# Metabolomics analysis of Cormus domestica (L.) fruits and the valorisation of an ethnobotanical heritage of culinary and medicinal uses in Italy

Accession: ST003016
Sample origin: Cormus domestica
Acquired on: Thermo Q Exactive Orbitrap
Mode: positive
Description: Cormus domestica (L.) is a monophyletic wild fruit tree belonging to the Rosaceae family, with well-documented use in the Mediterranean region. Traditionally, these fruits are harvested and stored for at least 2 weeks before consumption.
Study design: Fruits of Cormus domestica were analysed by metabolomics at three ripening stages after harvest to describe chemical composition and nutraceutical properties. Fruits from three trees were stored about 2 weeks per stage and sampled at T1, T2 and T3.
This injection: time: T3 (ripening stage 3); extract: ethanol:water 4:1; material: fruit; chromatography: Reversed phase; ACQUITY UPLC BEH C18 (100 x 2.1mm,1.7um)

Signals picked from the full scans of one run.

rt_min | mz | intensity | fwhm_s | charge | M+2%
0.46 | 189.0157 | 1.6e6 | 2 | - | -
0.47 | 86.0598 | 5.8e6 | 2 | - | -
0.47 | 270.1180 | 4.8e6 | 3 | - | -
0.47 | 476.1602 | 4.3e6 | 4 | - | -
0.47 | 545.1487 | 3.9e6 | 1 | - | -
0.47 | 455.1156 | 2.9e6 | 1 | - | -
0.47 | 272.1335 | 2.8e6 | 3 | - | -
0.47 | 133.0605 | 7.3e6 | 4 | - | -
0.47 | 266.1230 | 6.5e6 | 2 | - | -
0.47 | 102.0547 | 4.6e6 | 3 | - | -
0.47 | 149.0265 | 4.3e6 | 2 | - | -
0.47 | 183.0940 | 4.1e6 | 4 | - | -
0.47 | 345.0580 | 3.7e6 | 1 | - | -
0.47 | 258.1095 | 3.2e6 | 3 | - | -
0.47 | 84.0442 | 3.1e6 | 3 | - | -
0.47 | 687.1737 | 3.1e6 | 1 | - | -
0.47 | 205.0809 | 2.8e6 | 3 | - | -
0.47 | 365.1650 | 2.6e6 | 2 | - | -
0.47 | 88.0391 | 2.5e6 | 4 | - | -
0.47 | 132.0652 | 2.3e6 | 4 | - | -
0.47 | 448.1654 | 2.1e6 | 3 | - | -
0.48 | 169.0492 | 6.9e6 | 4 | - | -
0.48 | 187.0598 | 6.7e6 | 3 | - | -
0.48 | 649.2177 | 6.0e6 | 3 | 1 | -
0.48 | 291.1070 | 5.2e6 | 2 | - | -
0.48 | 129.0654 | 4.9e6 | 2 | - | -
0.48 | 265.0914 | 4.7e6 | 3 | - | -
0.48 | 252.1073 | 4.2e6 | 3 | - | -
0.48 | 223.0919 | 4.0e6 | 3 | - | -
0.48 | 451.1439 | 3.7e6 | 2 | - | -
0.48 | 427.1440 | 3.2e6 | 2 | - | -
0.48 | 261.0960 | 3.2e6 | 5 | - | -
0.48 | 110.0598 | 3.1e6 | 2 | - | -
0.48 | 194.1019 | 3.0e6 | 3 | - | -
0.48 | 243.1182 | 2.9e6 | 2 | - | -
0.48 | 277.0914 | 2.8e6 | 2 | - | -
0.48 | 282.1180 | 2.8e6 | 2 | - | -
0.48 | 430.1551 | 2.8e6 | 2 | - | -
0.48 | 273.0965 | 2.6e6 | 2 | - | -
0.48 | 490.1760 | 2.5e6 | 2 | - | -
0.48 | 243.0858 | 2.4e6 | 3 | - | -
0.48 | 207.0649 | 2.0e6 | 4 | - | -
0.48 | 327.1284 | 1.9e6 | 2 | - | -
0.48 | 131.0586 | 1.7e6 | 5 | - | -
0.48 | 414.1600 | 1.7e6 | 3 | - | -
0.48 | 296.0974 | 1.6e6 | 9 | - | -
0.48 | 177.0543 | 1.6e6 | 4 | - | -
0.48 | 100.0755 | 1.5e6 | 2 | - | -
0.48 | 432.1707 | 1.5e6 | 1 | - | -
0.48 | 235.0921 | 1.4e6 | 2 | - | -
0.48 | 472.1652 | 1.1e6 | 1 | - | -
0.48 | 74.0235 | 1.1e6 | 3 | - | -
0.48 | 286.0918 | 7.6e6 | 2 | - | -
0.48 | 193.0492 | 5.8e6 | 4 | - | -
0.48 | 272.1124 | 5.7e6 | 2 | - | -
0.48 | 458.1861 | 4.4e6 | 1 | - | -
0.48 | 190.1434 | 4.2e6 | 2 | - | -
0.48 | 171.0761 | 3.9e6 | 2 | - | -
0.48 | 225.0752 | 3.6e6 | 4 | - | -
0.48 | 458.1497 | 3.5e6 | 3 | - | -
0.48 | 310.1129 | 3.4e6 | 2 | - | -
0.48 | 135.0438 | 3.2e6 | 3 | - | -
0.48 | 221.1128 | 2.9e6 | 2 | - | -
0.48 | 260.0528 | 2.4e6 | 1 | - | -
0.48 | 328.1057 | 2.2e6 | 2 | - | -
0.48 | 157.0605 | 2.1e6 | 2 | - | -
0.48 | 353.0837 | 2.1e6 | 2 | - | -
0.48 | 201.0754 | 1.9e6 | 4 | - | -
0.48 | 366.1392 | 1.6e6 | 2 | - | -
0.48 | 370.1702 | 1.5e6 | 3 | - | -
0.48 | 321.1174 | 1.5e6 | 3 | - | -
0.48 | 303.1072 | 1.2e6 | 3 | - | -
0.48 | 81.2769 | 9.4e5 | 3 | - | -
0.49 | 123.0550 | 7.8e6 | 2 | - | -
0.49 | 124.0391 | 7.1e6 | 2 | - | -
0.49 | 191.1022 | 7.0e6 | 2 | - | -
0.49 | 176.0914 | 6.7e6 | 2 | - | -
0.49 | 351.0681 | 6.4e6 | 2 | - | -
0.49 | 229.0814 | 6.2e6 | 2 | - | -
0.49 | 144.1016 | 6.0e6 | 2 | - | -
0.49 | 151.0386 | 5.8e6 | 4 | - | -
0.49 | 144.0652 | 5.5e6 | 4 | - | -
0.49 | 296.1335 | 5.4e6 | 2 | - | -
0.49 | 131.1176 | 5.4e6 | 1 | - | -
0.49 | 295.1021 | 4.9e6 | 3 | - | -
0.49 | 192.0862 | 4.5e6 | 4 | - | -
0.49 | 223.0807 | 4.1e6 | 4 | - | -
0.49 | 246.0604 | 3.2e6 | 2 | - | -
0.49 | 171.0648 | 3.0e6 | 5 | - | -
0.49 | 161.0916 | 3.0e6 | 2 | - | -
0.49 | 235.0809 | 2.7e6 | 4 | - | -
0.49 | 384.1494 | 2.4e6 | 2 | - | -
0.49 | 114.0912 | 2.1e6 | 2 | - | -
0.49 | 168.0652 | 2.1e6 | 4 | - | -
0.49 | 236.1124 | 2.1e6 | 2 | - | -
0.49 | 386.1652 | 1.9e6 | 2 | - | -
0.49 | 249.1078 | 1.9e6 | 2 | - | -
0.49 | 291.1296 | 1.8e6 | 1 | - | -
0.49 | 248.1126 | 1.7e6 | 3 | - | -
0.49 | 167.0917 | 1.7e6 | 4 | - | -
0.49 | 132.0765 | 1.6e6 | 1 | - | -
0.49 | 276.1188 | 1.5e6 | 1 | - | -
0.49 | 287.0793 | 1.4e6 | 1 | - | -
0.49 | 315.1281 | 1.1e6 | 2 | - | -
0.49 | 175.0599 | 8.5e6 | 7 | - | -
0.49 | 181.0492 | 8.2e6 | 4 | - | -
0.49 | 146.0921 | 7.9e6 | 2 | - | -
0.49 | 139.0387 | 6.7e6 | 7 | - | -
0.49 | 218.1019 | 6.4e6 | 2 | - | -
0.49 | 202.1070 | 6.3e6 | 2 | - | -
0.49 | 130.0972 | 6.2e6 | 2 | - | -
0.49 | 102.1275 | 5.5e6 | 2 | - | -
0.49 | 194.1172 | 5.4e6 | 2 | - | -
0.49 | 219.0972 | 5.1e6 | 2 | - | -
0.49 | 314.0914 | 5.0e6 | 2 | - | -
0.49 | 187.1074 | 4.8e6 | 2 | - | -
0.49 | 343.1424 | 4.5e6 | 4 | - | -
0.49 | 234.0968 | 4.5e6 | 3 | - | -
0.49 | 278.1230 | 4.3e6 | 2 | - | -
0.49 | 178.0707 | 3.8e6 | 2 | - | -
0.49 | 123.0438 | 3.8e6 | 5 | - | -
0.49 | 173.0919 | 3.7e6 | 2 | - | -
0.49 | 71.0490 | 3.6e6 | 6 | - | -
0.49 | 235.0597 | 3.6e6 | 4 | - | -
0.49 | 220.0811 | 3.5e6 | 3 | - | -
0.49 | 220.1175 | 3.4e6 | 2 | - | -
0.49 | 259.1286 | 3.3e6 | 2 | - | -
0.49 | 162.1122 | 3.2e6 | 2 | - | -
0.49 | 123.0802 | 3.2e6 | 2 | - | -
0.49 | 172.0964 | 3.1e6 | 2 | - | -
0.49 | 280.1024 | 3.1e6 | 2 | - | -
0.49 | 243.0496 | 3.0e6 | 2 | - | -
0.49 | 174.1122 | 3.0e6 | 2 | - | -
0.49 | 190.1069 | 2.9e6 | 2 | - | -
0.49 | 277.0316 | 2.9e6 | 3 | - | -
0.49 | 232.1288 | 2.6e6 | 2 | - | -
0.49 | 139.0499 | 2.5e6 | 3 | - | -
0.49 | 246.1444 | 2.5e6 | 3 | - | -
0.49 | 332.1336 | 2.5e6 | 1 | - | -
0.49 | 233.1128 | 2.5e6 | 2 | - | -
0.49 | 208.1176 | 2.4e6 | 2 | - | -
0.49 | 260.1965 | 2.4e6 | 2 | - | -
0.49 | 125.0595 | 2.3e6 | 5 | - | -
0.49 | 203.1022 | 2.3e6 | 2 | - | -
0.49 | 142.0861 | 2.3e6 | 2 | - | -
0.49 | 225.0154 | 2.3e6 | 5 | - | -
0.49 | 337.1111 | 2.2e6 | 4 | - | -
0.49 | 277.1027 | 2.2e6 | 2 | - | -
0.49 | 224.1124 | 2.2e6 | 2 | - | -
0.49 | 173.0445 | 2.2e6 | 6 | - | -
0.49 | 441.1230 | 2.2e6 | 2 | - | -
0.49 | 178.1070 | 2.1e6 | 2 | - | -
0.49 | 339.1283 | 2.1e6 | 3 | - | -
0.49 | 321.0583 | 2.0e6 | 2 | - | -
0.49 | 263.0864 | 2.0e6 | 2 | - | -
0.49 | 231.0261 | 2.0e6 | 3 | - | -
0.49 | 137.0807 | 1.9e6 | 4 | - | -
0.49 | 288.2027 | 1.8e6 | 1 | - | -
0.49 | 216.0864 | 1.8e6 | 2 | - | -
0.49 | 192.1228 | 1.8e6 | 2 | - | -
0.49 | 137.0595 | 1.8e6 | 5 | - | -
0.49 | 291.0964 | 1.7e6 | 3 | - | -
0.49 | 238.0376 | 1.7e6 | 2 | - | -
0.49 | 173.0555 | 1.6e6 | 4 | - | -
0.49 | 205.0492 | 1.6e6 | 4 | - | -
0.49 | 114.0547 | 1.6e6 | 7 | - | -
0.49 | 245.1128 | 1.6e6 | 1 | - | -
0.49 | 95.0489 | 1.3e6 | 5 | - | -
0.49 | 232.1175 | 1.3e6 | 3 | - | -
0.49 | 290.1231 | 1.2e6 | 2 | - | -
0.49 | 208.0813 | 1.1e6 | 2 | - | -
0.50 | 261.0600 | 8.7e6 | 2 | - | -
0.50 | 73.0282 | 8.3e6 | 3 | - | -
0.50 | 101.0595 | 8.2e6 | 5 | - | -
0.50 | 247.1284 | 5.7e6 | 2 | - | -
0.50 | 227.0580 | 5.0e6 | 2 | - | -
0.50 | 281.0630 | 4.5e6 | 4 | - | -
0.50 | 219.1335 | 4.3e6 | 2 | - | -
0.50 | 178.1224 | 4.2e6 | 2 | - | -
0.50 | 153.0543 | 4.0e6 | 5 | - | -
0.50 | 175.1075 | 3.4e6 | 2 | - | -
0.50 | 189.0757 | 3.0e6 | 4 | - | -
0.50 | 197.1015 | 2.9e6 | 4 | - | -
0.50 | 350.1441 | 2.9e6 | 2 | - | -
0.50 | 105.0544 | 2.8e6 | 5 | - | -
0.50 | 217.1180 | 2.8e6 | 2 | - | -
0.50 | 158.0810 | 2.4e6 | 4 | - | -
0.50 | 230.1132 | 2.3e6 | 1 | - | -
0.50 | 126.0547 | 2.1e6 | 4 | - | -
0.50 | 262.1282 | 2.1e6 | 2 | - | -
0.50 | 132.1016 | 1.9e6 | 2 | - | -
0.50 | 244.0790 | 1.7e6 | 4 | - | -
0.50 | 231.0859 | 1.7e6 | 4 | - | -
0.50 | 231.0972 | 1.7e6 | 2 | - | -
0.50 | 219.0859 | 1.6e6 | 3 | - | -
0.50 | 150.0759 | 1.6e6 | 4 | - | -
0.50 | 368.1549 | 1.5e6 | 2 | - | -
0.50 | 123.0649 | 1.5e6 | 5 | - | -
0.50 | 430.1184 | 1.5e6 | 2 | - | -
0.50 | 194.0737 | 1.4e6 | 5 | - | -
0.50 | 179.0699 | 1.4e6 | 8 | - | -
0.50 | 324.1285 | 1.4e6 | 3 | - | -
0.50 | 243.0261 | 1.3e6 | 4 | - | -
0.50 | 107.0490 | 1.3e6 | 5 | - | -
0.50 | 290.1343 | 1.2e6 | 1 | - | -
0.50 | 190.0708 | 1.1e6 | 3 | - | -
0.50 | 197.0805 | 1.1e6 | 3 | - | -
0.50 | 275.1234 | 1.1e6 | 3 | - | -
0.50 | 91.0388 | 8.0e6 | 5 | - | -
0.50 | 180.1015 | 7.9e6 | 3 | - | -
0.50 | 162.0757 | 4.9e6 | 6 | - | -
0.50 | 135.0649 | 4.7e6 | 4 | - | -
0.50 | 82.0649 | 2.6e6 | 7 | - | -
0.50 | 75.0439 | 2.5e6 | 5 | - | -
0.50 | 149.0805 | 1.5e6 | 4 | - | -
0.51 | 509.1470 | 8.0e6 | 3 | 1 | -
0.51 | 157.0493 | 6.9e6 | 6 | - | -
0.51 | 280.1387 | 4.9e6 | 3 | - | -
0.51 | 113.0343 | 4.7e6 | 3 | - | -
0.51 | 153.0754 | 4.6e6 | 5 | - | -
0.51 | 228.1437 | 4.1e6 | 4 | - | -
0.51 | 189.1230 | 3.3e6 | 3 | - | -
0.51 | 195.0648 | 2.5e6 | 4 | - | -
0.51 | 70.0367 | 2.4e6 | 4 | - | -
0.51 | 191.0546 | 2.3e6 | 9 | - | -
0.51 | 195.0050 | 2.3e6 | 4 | - | -
0.51 | 207.0859 | 1.9e6 | 7 | - | -
0.51 | 104.0421 | 1.6e6 | 7 | - | -
0.51 | 293.0984 | 1.4e6 | 2 | - | -
0.51 | 460.2014 | 1.4e6 | 3 | - | -
0.51 | 112.9996 | 1.4e6 | 3 | - | -
0.51 | 300.1650 | 4.4e6 | 2 | - | -
0.51 | 504.1915 | 4.1e6 | 4 | - | -
0.51 | 291.0834 | 3.7e6 | 3 | - | -
0.51 | 195.0859 | 2.3e6 | 4 | - | -
0.51 | 274.0917 | 2.1e6 | 3 | - | -
0.51 | 202.0706 | 2.0e6 | 3 | - | -
0.51 | 191.0913 | 1.7e6 | 3 | - | -
0.51 | 671.1994 | 1.6e6 | 3 | - | -
0.51 | 177.0389 | 1.2e6 | 4 | - | -
0.51 | 529.1733 | 1.1e6 | 4 | - | -
0.51 | 253.0913 | 1.0e6 | 6 | - | -
0.51 | 162.0476 | 8.9e5 | 6 | - | -
0.52 | 385.1312 | 5.9e6 | 5 | - | -
0.52 | 131.0700 | 3.6e6 | 6 | - | -
0.52 | 522.2022 | 3.4e6 | 3 | - | -
0.52 | 284.0986 | 2.6e6 | 2 | - | -
0.52 | 143.0700 | 2.4e6 | 6 | - | -
0.52 | 71.0125 | 2.3e6 | 8 | - | -
0.52 | 131.0102 | 2.3e6 | 3 | - | -
0.52 | 173.0807 | 2.1e6 | 5 | - | -
0.52 | 245.0764 | 2.1e6 | 3 | - | -
0.52 | 149.0442 | 1.9e6 | 9 | - | -
0.52 | 689.2095 | 1.3e6 | 2 | - | -
0.52 | 82.0367 | 1.0e6 | 5 | - | -
0.52 | 181.0702 | 9.9e5 | 4 | - | -
0.52 | 527.1576 | 8.2e6 | 3 | - | -
0.52 | 72.0806 | 7.6e6 | 3 | - | -
0.52 | 177.0755 | 7.4e6 | 5 | - | -
0.52 | 275.0734 | 5.7e6 | 3 | - | -
0.52 | 200.1124 | 5.0e6 | 3 | - | -
0.52 | 305.0844 | 2.3e6 | 8 | - | -
0.52 | 89.0595 | 1.5e6 | 8 | - | -
0.52 | 707.2201 | 1.3e6 | 2 | - | -
0.52 | 245.1282 | 1.3e6 | 26 | - | -
0.52 | 245.0265 | 1.1e6 | 3 | - | -
0.52 | 134.0526 | 1.0e6 | 5 | - | -
0.53 | 113.0595 | 7.2e6 | 6 | - | -
0.53 | 125.0231 | 6.4e6 | 14 | - | -
0.53 | 290.0755 | 5.5e6 | 3 | - | -
0.53 | 335.0944 | 4.3e6 | 6 | 1 | -
0.53 | 395.1154 | 2.4e6 | 3 | - | -
0.53 | 291.0686 | 2.4e6 | 4 | - | -
0.53 | 121.0645 | 2.0e6 | 2 | - | -
0.53 | 349.1100 | 1.9e6 | 4 | - | -
0.53 | 155.0700 | 1.7e6 | 7 | - | -
0.53 | 481.1158 | 1.7e6 | 4 | - | -
0.53 | 298.0614 | 1.6e6 | 2 | - | -
0.53 | 414.0450 | 1.6e6 | 2 | - | -
0.53 | 200.0439 | 1.5e6 | 3 | - | -
0.53 | 201.0519 | 1.4e6 | 2 | - | -
0.53 | 245.0628 | 1.1e6 | 10 | - | -
0.53 | 405.0504 | 1.0e6 | 2 | - | -
0.53 | 299.0698 | 1.0e6 | 2 | - | -
0.53 | 83.0126 | 9.8e5 | 6 | - | -
0.53 | 299.0620 | 9.5e5 | 2 | - | -
0.54 | 212.1124 | 3.3e6 | 7 | - | -
0.54 | 395.0790 | 2.8e6 | 3 | - | -
0.54 | 141.0179 | 2.3e6 | 13 | - | -
0.54 | 119.0337 | 1.6e6 | 16 | - | -
0.54 | 397.0946 | 1.4e6 | 2 | - | -
0.54 | 197.1283 | 1.2e6 | 348 | - | -
0.54 | 324.0132 | 9.4e5 | 3 | - | -
0.54 | 296.0574 | 1.4e6 | 3 | - | -
0.54 | 189.0729 | 1.3e6 | 2 | - | -
0.55 | 291.0472 | 2.3e6 | 5 | - | -
0.55 | 369.0111 | 1.6e6 | 5 | - | -
0.55 | 233.0418 | 1.4e6 | 3 | - | -
0.55 | 267.0543 | 1.3e6 | 3 | - | -
0.55 | 131.0336 | 3.6e6 | 12 | - | -
0.55 | 196.0813 | 1.2e6 | 7 | - | -
0.56 | 330.1390 | 3.5e6 | 4 | - | -
0.56 | 316.1234 | 3.0e6 | 5 | - | -
0.56 | 117.0227 | 1.6e6 | 6 | - | -
0.56 | 203.0638 | 1.5e6 | 4 | - | -
0.56 | 256.1386 | 1.4e6 | 4 | - | -
0.56 | 211.1438 | 1.1e6 | 349 | - | -
0.56 | 340.1234 | 9.9e5 | 3 | - | -
0.56 | 359.0082 | 9.7e5 | 5 | - | -
0.56 | 145.0557 | 9.7e5 | 5 | - | -
0.56 | 345.0788 | 9.3e5 | 4 | - | -
0.56 | 155.0336 | 2.0e6 | 15 | - | -
0.56 | 256.1022 | 1.7e6 | 4 | - | -
0.56 | 368.0031 | 1.7e6 | 6 | - | -
0.56 | 344.1545 | 1.4e6 | 3 | - | -
0.56 | 117.0180 | 1.2e6 | 6 | - | -
0.56 | 99.0074 | 1.0e6 | 5 | - | -
0.57 | 152.0550 | 4.7e6 | 4 | - | -
0.57 | 135.0285 | 3.8e6 | 6 | - | -
0.57 | 192.0501 | 1.3e6 | 6 | - | -
0.57 | 187.0572 | 1.7e6 | 3 | - | -
0.57 | 244.0336 | 1.7e6 | 4 | - | -
0.58 | 293.0081 | 3.0e6 | 4 | - | -
0.58 | 312.9665 | 2.6e6 | 4 | - | -
0.58 | 306.9969 | 2.2e6 | 4 | - | -
0.58 | 291.0193 | 1.5e6 | 4 | - | -
0.58 | 283.2630 | 1.5e6 | 155 | - | -
0.58 | 216.0554 | 1.4e6 | 5 | - | -
0.58 | 154.0020 | 4.3e6 | 3 | - | -
0.58 | 324.9695 | 1.5e6 | 4 | - | -
0.58 | 300.1286 | 1.0e6 | 6 | - | -
0.59 | 321.9614 | 5.0e6 | 4 | - | -
0.59 | 322.9697 | 3.1e6 | 4 | - | -
0.59 | 221.0126 | 1.5e6 | 3 | - | -
0.59 | 344.9926 | 1.2e6 | 4 | - | -
0.59 | 446.9878 | 1.0e6 | 3 | - | -
0.59 | 140.0704 | 9.2e5 | 6 | - | -
0.59 | 221.0418 | 6.0e6 | 1 | - | -
0.59 | 172.9844 | 4.1e6 | 4 | - | -
0.59 | 238.0917 | 3.7e6 | 5 | - | -
0.59 | 177.0229 | 2.0e6 | 5 | - | -
0.59 | 330.9632 | 1.9e6 | 3 | - | -
0.59 | 152.0471 | 1.6e6 | 26 | - | -
0.59 | 277.9716 | 1.4e6 | 4 | - | -
0.59 | 379.9668 | 1.3e6 | 5 | - | -
0.59 | 176.1279 | 1.2e6 | 15 | - | -
0.59 | 332.9600 | 9.8e5 | 3 | - | -
0.59 | 329.9638 | 9.2e5 | 3 | - | -
0.59 | 340.1598 | 8.9e5 | 5 | - | -
0.60 | 238.1281 | 4.7e6 | 4 | - | -
0.60 | 240.1437 | 2.2e6 | 6 | - | -
0.60 | 310.1493 | 1.7e6 | 5 | - | -
0.61 | 183.0047 | 1.3e6 | 5 | - | -
0.61 | 234.9532 | 1.1e6 | 5 | - | -
0.61 | 233.9454 | 9.7e5 | 4 | - | -
0.61 | 182.0810 | 3.7e6 | 19 | - | -
0.61 | 303.0683 | 1.0e6 | 14 | - | -
0.63 | 377.0685 | 1.2e6 | 9 | - | -
0.65 | 123.0472 | 1.8e6 | 9 | - | -
0.65 | 201.0365 | 1.4e6 | 21 | - | -
0.65 | 291.1048 | 9.2e5 | 6 | - | -
0.66 | 152.0703 | 4.0e6 | 7 | - | -
0.67 | 227.0158 | 8.4e6 | 5 | 1 | -
0.67 | 222.0605 | 7.1e6 | 6 | 1 | -
0.67 | 169.0129 | 1.8e6 | 4 | - | -
0.67 | 250.0918 | 9.2e5 | 10 | - | -
0.69 | 241.1543 | 3.6e6 | 13 | 1 | -
0.69 | 437.9722 | 2.1e6 | 5 | - | -
0.69 | 291.9509 | 1.7e6 | 7 | - | -
0.69 | 276.9864 | 1.4e6 | 6 | - | -
0.69 | 292.9590 | 8.9e5 | 6 | - | -
0.70 | 193.0340 | 7.5e6 | 12 | 1 | -
0.70 | 111.0075 | 6.6e6 | 7 | 1 | -
0.70 | 407.0427 | 5.1e6 | 5 | 1 | -
0.70 | 157.0130 | 5.0e6 | 5 | 1 | -
0.70 | 247.1285 | 1.7e6 | 5 | - | -
0.70 | 275.0734 | 6.8e6 | 6 | - | -
0.70 | 212.0074 | 1.9e6 | 4 | 2 | -
0.70 | 171.0286 | 1.6e6 | 7 | - | -
0.71 | 189.1231 | 1.3e6 | 5 | - | -
0.71 | 302.0391 | 9.9e5 | 4 | - | -
0.72 | 170.0809 | 7.9e6 | 5 | 1 | -
0.72 | 383.1154 | 1.7e6 | 2 | - | -
0.72 | 206.0256 | 1.4e6 | 7 | - | -
0.72 | 228.0838 | 1.3e6 | 5 | - | -
0.72 | 427.0164 | 1.1e6 | 6 | - | -
0.72 | 273.0214 | 5.9e6 | 6 | - | -
0.72 | 319.0996 | 4.3e6 | 5 | 1 | -
0.73 | 338.1806 | 6.4e6 | 16 | 1 | -
0.73 | 268.0661 | 2.9e6 | 7 | - | -
0.73 | 317.0840 | 2.0e6 | 20 | - | -
0.73 | 390.1366 | 1.0e6 | 6 | - | -
0.73 | 302.0866 | 9.3e5 | 5 | - | -
0.73 | 314.1441 | 9.1e5 | 6 | - | -
0.75 | 219.0262 | 7.1e6 | 3 | - | -
0.75 | 210.0370 | 3.2e6 | 11 | - | -
0.75 | 170.0445 | 2.0e6 | 11 | - | -
0.76 | 139.0386 | 1.5e6 | 1 | - | -
0.77 | 280.9954 | 1.9e6 | 42 | - | -
0.77 | 221.0418 | 1.4e6 | 3 | - | -
